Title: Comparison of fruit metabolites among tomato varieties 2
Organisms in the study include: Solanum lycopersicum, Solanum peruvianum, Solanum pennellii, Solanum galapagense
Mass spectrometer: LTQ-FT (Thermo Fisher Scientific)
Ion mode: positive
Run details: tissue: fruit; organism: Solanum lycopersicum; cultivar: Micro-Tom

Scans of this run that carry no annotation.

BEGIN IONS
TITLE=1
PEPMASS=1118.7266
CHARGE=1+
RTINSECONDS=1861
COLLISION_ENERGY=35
1082.5732 335
1074.1803 263
987.7417 338
956.5676 999
799.3484 95
794.5566 839
774.0269 307
676.2474 167
486.2951 449
449.1713 753
END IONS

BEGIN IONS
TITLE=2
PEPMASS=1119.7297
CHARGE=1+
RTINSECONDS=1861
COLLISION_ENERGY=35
1101.2679 587
957.2765 999
835.4396 117
833.7878 132
795.1036 432
765.4729 244
759.1233 142
674.2389 250
656.5029 193
565.2482 127
539.3298 219
530.3203 120
402.4036 361
END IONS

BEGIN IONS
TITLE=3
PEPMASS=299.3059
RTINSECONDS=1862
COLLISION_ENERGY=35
282.2946 999
END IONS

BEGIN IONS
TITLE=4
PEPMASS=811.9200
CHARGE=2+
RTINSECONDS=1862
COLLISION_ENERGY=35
1224.5483 22
1223.5363 62
1222.5226 45
1221.5562 22
1166.4984 126
1165.5439 99
1164.6271 54
1067.4680 47
1066.4984 52
1065.5439 23
996.4672 20
995.5283 29
803.1068 25
802.4539 48
795.0604 23
794.1144 80
789.4614 47
788.8338 150
737.5309 999
736.6361 284
728.7227 63
724.0285 26
723.3632 117
722.6337 45
682.4855 20
681.4842 73
680.8625 288
680.2280 178
667.0094 79
666.3575 80
END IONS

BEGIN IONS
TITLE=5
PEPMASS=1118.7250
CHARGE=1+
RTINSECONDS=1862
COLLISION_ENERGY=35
1084.3647 846
1074.4675 491
1058.0732 280
1046.0593 867
956.3145 999
938.3495 370
858.0066 630
794.4302 869
722.3927 291
666.3694 925
498.5482 264
END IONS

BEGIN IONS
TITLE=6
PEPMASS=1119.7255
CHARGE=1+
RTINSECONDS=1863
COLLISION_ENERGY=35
993.2991 497
985.1990 122
957.3026 65
903.4875 166
841.1012 730
796.2386 263
795.4798 999
773.6942 266
696.0552 281
666.3260 73
447.3709 483
END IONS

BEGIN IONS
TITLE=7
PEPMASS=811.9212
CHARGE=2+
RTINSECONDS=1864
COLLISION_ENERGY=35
1224.4706 27
1223.4597 57
1222.6145 41
1221.5022 20
1167.4673 33
1166.5477 159
1165.5671 137
1164.5740 61
1067.5171 61
1066.4353 49
1065.5898 34
995.8359 31
994.8705 24
802.4877 40
794.4566 92
793.7635 45
788.9637 294
738.3621 49
737.4902 999
736.8086 493
728.3002 53
723.5699 163
722.8440 77
681.4849 70
680.6146 674
671.5783 20
667.5773 25
666.8815 116
666.1266 82
308.2467 22
END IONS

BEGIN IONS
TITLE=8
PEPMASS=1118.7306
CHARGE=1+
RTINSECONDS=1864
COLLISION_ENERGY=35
1099.5839 83
1056.9117 322
997.4214 218
956.6202 371
955.8749 757
938.8254 191
894.2991 309
841.9875 100
841.3746 172
824.6388 999
794.1525 173
793.3797 281
776.5851 229
704.4644 307
666.0158 150
351.4222 150
END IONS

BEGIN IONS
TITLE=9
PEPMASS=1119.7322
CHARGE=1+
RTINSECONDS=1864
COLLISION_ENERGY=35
1101.7256 336
990.4094 418
957.1938 534
897.9141 295
830.1403 403
784.9807 322
709.4067 999
638.5027 390
END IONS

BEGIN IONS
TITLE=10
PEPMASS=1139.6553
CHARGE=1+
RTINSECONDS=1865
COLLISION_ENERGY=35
1121.5470 381
1111.5052 21
1082.5525 39
1081.5547 999
1053.6091 37
1010.5908 36
END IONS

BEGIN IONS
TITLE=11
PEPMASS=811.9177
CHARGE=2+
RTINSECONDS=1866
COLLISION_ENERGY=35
1223.5500 62
1222.6035 34
1167.5142 31
1166.5417 134
1165.6223 122
1164.5414 55
1067.5577 52
1066.5364 50
1065.4954 35
996.5743 30
995.4863 31
802.6445 60
795.1683 22
794.3864 55
793.7315 56
789.4908 57
788.8238 205
738.4319 30
737.4711 999
736.6611 283
728.8965 40
728.1048 41
723.9859 26
723.2055 133
681.4573 95
680.8253 340
680.1671 199
666.9688 119
666.2133 61
308.3297 27
END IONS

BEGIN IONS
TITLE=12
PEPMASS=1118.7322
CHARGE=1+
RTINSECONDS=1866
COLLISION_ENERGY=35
1100.0853 88
994.5925 435
987.4303 64
956.3983 999
938.8173 227
938.0754 400
877.3153 104
794.2064 285
757.1917 277
748.2236 107
744.3280 332
655.6863 46
595.8542 79
387.1800 279
357.4379 144
334.1658 397
END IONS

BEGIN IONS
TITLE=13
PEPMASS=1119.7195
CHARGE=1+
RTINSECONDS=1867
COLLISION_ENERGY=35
1101.5415 75
1093.0875 205
1088.7079 152
1059.8701 206
1018.6171 130
990.5490 84
957.3181 999
944.4045 93
910.5875 70
903.4531 218
869.0659 42
857.4120 125
795.4463 151
794.3684 323
759.5747 78
756.9404 102
638.5718 28
609.1998 74
513.4466 93
END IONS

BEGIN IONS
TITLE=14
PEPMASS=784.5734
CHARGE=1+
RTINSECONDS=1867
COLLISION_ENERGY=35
775.4415 86
767.4489 103
766.1994 999
761.3554 36
748.6680 37
739.7454 50
697.8329 123
668.2090 292
663.2407 87
656.4496 59
643.8357 234
621.9125 82
611.8527 163
604.2857 184
599.6602 152
577.2104 317
575.3796 71
523.4464 350
522.3231 78
521.5545 95
503.4012 315
502.3864 306
497.4728 138
472.3671 77
456.4454 142
441.3837 199
399.6596 47
328.9919 58
314.8852 63
END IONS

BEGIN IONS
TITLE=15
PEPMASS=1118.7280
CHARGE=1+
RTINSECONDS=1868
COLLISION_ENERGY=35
973.0414 246
956.2426 999
794.2683 563
779.5404 217
776.1868 439
671.6611 163
653.5697 162
551.1864 420
502.0766 493
397.2632 602
381.3587 131
END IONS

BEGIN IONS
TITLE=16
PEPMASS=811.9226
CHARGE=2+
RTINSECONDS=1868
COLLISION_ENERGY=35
1223.4705 52
1222.5094 37
1167.4908 35
1166.4724 158
1165.5579 112
1164.5511 49
1067.4360 53
1066.5223 42
995.5208 42
802.5865 52
795.0556 25
794.0565 108
788.9855 216
738.4997 28
737.4343 999
736.6988 282
728.5666 40
727.7776 25
723.5281 101
722.7074 30
681.8497 27
680.8969 401
680.0914 170
667.5317 38
666.6969 130
665.7779 29
308.1916 24
END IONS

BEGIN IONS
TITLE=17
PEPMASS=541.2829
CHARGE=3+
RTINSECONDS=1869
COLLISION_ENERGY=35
737.5496 30
736.4966 999
680.0012 49
626.1901 21
525.5804 47
509.7101 102
497.6808 29
491.3773 125
482.0468 20
END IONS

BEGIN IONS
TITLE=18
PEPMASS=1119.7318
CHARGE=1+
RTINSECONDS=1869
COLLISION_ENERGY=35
1102.2556 257
1082.7653 589
1009.5269 283
998.2136 242
973.6357 364
957.0063 735
909.0822 364
851.6709 596
838.5958 216
831.7009 176
800.3458 285
795.3092 999
777.3069 351
724.8580 584
720.3636 399
716.9659 310
638.6060 576
616.4126 407
568.4763 295
525.1615 272
END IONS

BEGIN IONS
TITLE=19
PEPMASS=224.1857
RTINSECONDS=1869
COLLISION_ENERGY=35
222.1855 38
208.0338 999
207.1914 772
206.1479 139
199.1551 161
197.0097 316
195.8254 87
193.1828 63
189.0072 90
188.1714 89
183.1004 296
181.9437 57
179.8420 56
168.1008 156
160.9374 81
159.0016 59
END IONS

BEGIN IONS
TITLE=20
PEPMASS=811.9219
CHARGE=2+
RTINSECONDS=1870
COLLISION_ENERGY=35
1360.6160 22
1223.6508 63
1222.6107 47
1167.6501 33
1166.5210 138
1165.5225 95
1164.5288 50
1067.4946 49
1066.4709 55
1065.4531 32
995.4427 31
994.4529 21
803.1575 20
802.3882 37
795.2098 23
794.2144 101
788.9153 181
737.5024 999
736.6873 286
728.6266 50
723.5159 127
722.8173 53
681.5313 59
680.6364 544
667.4606 28
666.6649 125
665.9147 40
308.2316 28
END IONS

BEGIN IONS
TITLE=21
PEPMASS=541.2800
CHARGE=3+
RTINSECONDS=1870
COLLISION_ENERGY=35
736.5128 999
680.0831 46
582.8261 22
525.7198 46
509.6537 86
497.8532 34
491.4017 128
END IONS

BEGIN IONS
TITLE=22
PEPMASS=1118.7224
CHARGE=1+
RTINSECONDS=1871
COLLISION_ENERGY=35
1100.8862 221
1005.0867 816
956.4305 572
939.4982 444
938.5890 105
838.7314 112
794.4705 999
776.0499 599
689.4487 237
467.8935 67
END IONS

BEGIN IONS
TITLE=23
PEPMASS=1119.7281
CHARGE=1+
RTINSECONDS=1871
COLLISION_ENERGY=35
1101.3278 958
1076.0452 447
957.3147 999
939.6359 532
876.3727 385
810.7736 806
795.4338 600
777.4251 442
776.0597 386
733.6743 321
702.4630 463
665.1755 165
484.7679 234
END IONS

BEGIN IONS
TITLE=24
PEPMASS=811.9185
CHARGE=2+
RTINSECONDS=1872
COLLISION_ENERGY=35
1224.6187 26
1223.5112 66
1222.5787 39
1167.5369 27
1166.5151 128
1165.5425 112
1164.4126 29
1067.4054 46
1066.4236 41
1065.4060 29
995.4769 28
802.6099 27
794.1215 134
788.9771 233
738.5034 22
737.8749 171
737.1118 999
728.7101 56
723.9816 25
723.3806 94
722.7452 45
681.4184 120
680.7045 390
680.0014 104
667.5012 29
666.8880 70
666.2571 53
END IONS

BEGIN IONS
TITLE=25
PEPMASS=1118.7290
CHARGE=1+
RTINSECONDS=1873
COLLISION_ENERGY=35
1100.2722 716
1042.4934 382
1033.9133 812
1032.7201 393
1017.9148 365
919.1107 822
916.4216 414
911.4569 547
794.4453 884
758.4964 123
696.4291 474
682.3702 608
665.9951 822
501.5115 999
359.1245 199
END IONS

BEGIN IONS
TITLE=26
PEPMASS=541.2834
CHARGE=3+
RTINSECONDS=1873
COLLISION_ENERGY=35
737.4199 28
736.5199 999
680.0146 56
582.8195 28
525.6645 47
509.6998 94
497.9958 39
491.3781 121
END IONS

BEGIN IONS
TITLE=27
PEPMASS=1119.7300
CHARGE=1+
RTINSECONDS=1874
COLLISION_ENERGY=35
1100.9194 356
1091.3918 439
999.1034 905
984.9823 814
939.0437 999
825.3881 651
776.9639 204
762.3981 383
666.3674 883
364.2767 754
END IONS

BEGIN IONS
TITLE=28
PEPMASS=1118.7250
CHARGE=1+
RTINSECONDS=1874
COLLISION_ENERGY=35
966.2432 243
956.3439 999
920.3265 83
831.1721 111
799.5776 63
794.7876 782
794.1819 139
681.2452 36
671.4370 196
664.7739 33
655.5684 185
539.3777 23
504.8962 329
485.5620 62
483.4385 46
471.4908 137
END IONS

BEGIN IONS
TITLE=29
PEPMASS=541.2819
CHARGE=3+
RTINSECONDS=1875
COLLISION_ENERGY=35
737.4189 23
736.5131 999
679.7863 30
626.2524 22
582.6971 24
525.6818 43
509.6193 95
497.8887 45
491.3869 125
END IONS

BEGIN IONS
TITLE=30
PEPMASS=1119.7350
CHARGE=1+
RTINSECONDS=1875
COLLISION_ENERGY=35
1083.7053 979
1073.7881 373
1059.7253 295
957.5835 323
872.4425 658
795.3076 999
794.4365 860
777.3128 161
751.4017 220
692.2017 221
558.5310 255
END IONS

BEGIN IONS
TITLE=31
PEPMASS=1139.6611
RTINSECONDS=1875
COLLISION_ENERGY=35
1121.5903 382
1111.6143 32
1082.5188 39
1081.5631 999
1053.4800 38
1010.5876 45
END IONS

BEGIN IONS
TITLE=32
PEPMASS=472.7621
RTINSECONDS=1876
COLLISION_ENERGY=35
463.5006 31
454.4986 48
450.7589 33
449.2255 61
428.4236 233
413.1419 26
412.2433 79
406.4772 57
184.1082 999
156.0234 27
END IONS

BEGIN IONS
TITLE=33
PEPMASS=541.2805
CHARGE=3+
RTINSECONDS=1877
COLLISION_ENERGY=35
736.8972 515
736.2590 999
680.0558 66
626.2735 37
582.7267 33
525.8433 76
509.7215 138
497.7315 51
491.3124 180
456.2599 23
END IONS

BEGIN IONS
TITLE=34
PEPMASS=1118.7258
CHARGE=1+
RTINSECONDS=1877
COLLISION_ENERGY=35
1064.4692 409
1028.6129 660
999.3799 163
989.3059 237
962.3824 654
956.1929 663
941.0612 486
920.3055 859
838.4507 218
794.4709 999
793.4920 497
791.5294 105
776.5061 575
763.1164 807
617.3467 753
607.1807 487
END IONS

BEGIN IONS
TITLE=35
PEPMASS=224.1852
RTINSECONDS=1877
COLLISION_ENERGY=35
210.2058 45
209.2674 21
208.1059 782
207.0398 999
197.1868 129
193.0062 34
189.9953 24
189.0594 29
188.1201 26
183.0659 367
180.1384 34
167.9849 23
161.0285 59
160.0820 41
154.1799 29
137.1390 25
END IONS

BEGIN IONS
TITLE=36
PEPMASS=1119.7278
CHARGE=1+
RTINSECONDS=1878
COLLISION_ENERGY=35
1081.7507 137
957.6028 331
956.6732 999
939.3040 700
795.2971 286
777.4210 497
637.3910 510
617.5448 565
445.2069 565
441.1336 536
END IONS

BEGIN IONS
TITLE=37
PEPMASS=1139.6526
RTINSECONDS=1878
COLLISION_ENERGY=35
1121.5741 390
1111.5471 31
1082.5634 27
1081.5212 999
1053.5906 24
1010.6265 44
END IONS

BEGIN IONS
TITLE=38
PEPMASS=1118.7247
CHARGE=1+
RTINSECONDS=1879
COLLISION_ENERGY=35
1096.1956 323
1082.3831 390
956.4175 270
817.1416 82
804.7273 53
794.5176 999
776.3289 251
728.4023 256
671.2269 227
666.3704 374
637.6491 196
END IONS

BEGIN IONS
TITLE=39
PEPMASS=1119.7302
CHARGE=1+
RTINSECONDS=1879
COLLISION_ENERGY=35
1102.2654 281
1101.0361 994
1073.3143 500
1058.6627 210
1012.5232 294
1009.2878 441
980.5905 637
957.3914 477
956.7045 293
937.1427 222
906.6543 264
877.5149 613
818.2009 674
795.3979 435
794.5864 999
712.3284 235
696.8721 305
679.8259 462
581.3104 369
485.7038 636
END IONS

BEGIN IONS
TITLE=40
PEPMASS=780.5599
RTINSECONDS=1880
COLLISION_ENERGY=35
762.5110 560
761.7645 256
746.4249 170
744.4337 237
734.3693 117
730.4069 327
720.0902 216
698.8763 119
697.6325 999
692.9720 97
682.5024 811
666.5172 537
662.1756 682
659.1493 205
650.1983 117
646.6808 162
645.5861 127
627.0016 234
626.3817 300
620.2633 157
618.3096 438
606.3296 222
602.9081 164
595.3813 162
551.3672 433
536.1824 258
530.9767 177
522.2146 112
520.5584 92
518.1449 108
502.3645 102
392.2377 157
358.0888 92
342.2275 114
309.1227 117
241.1565 338
END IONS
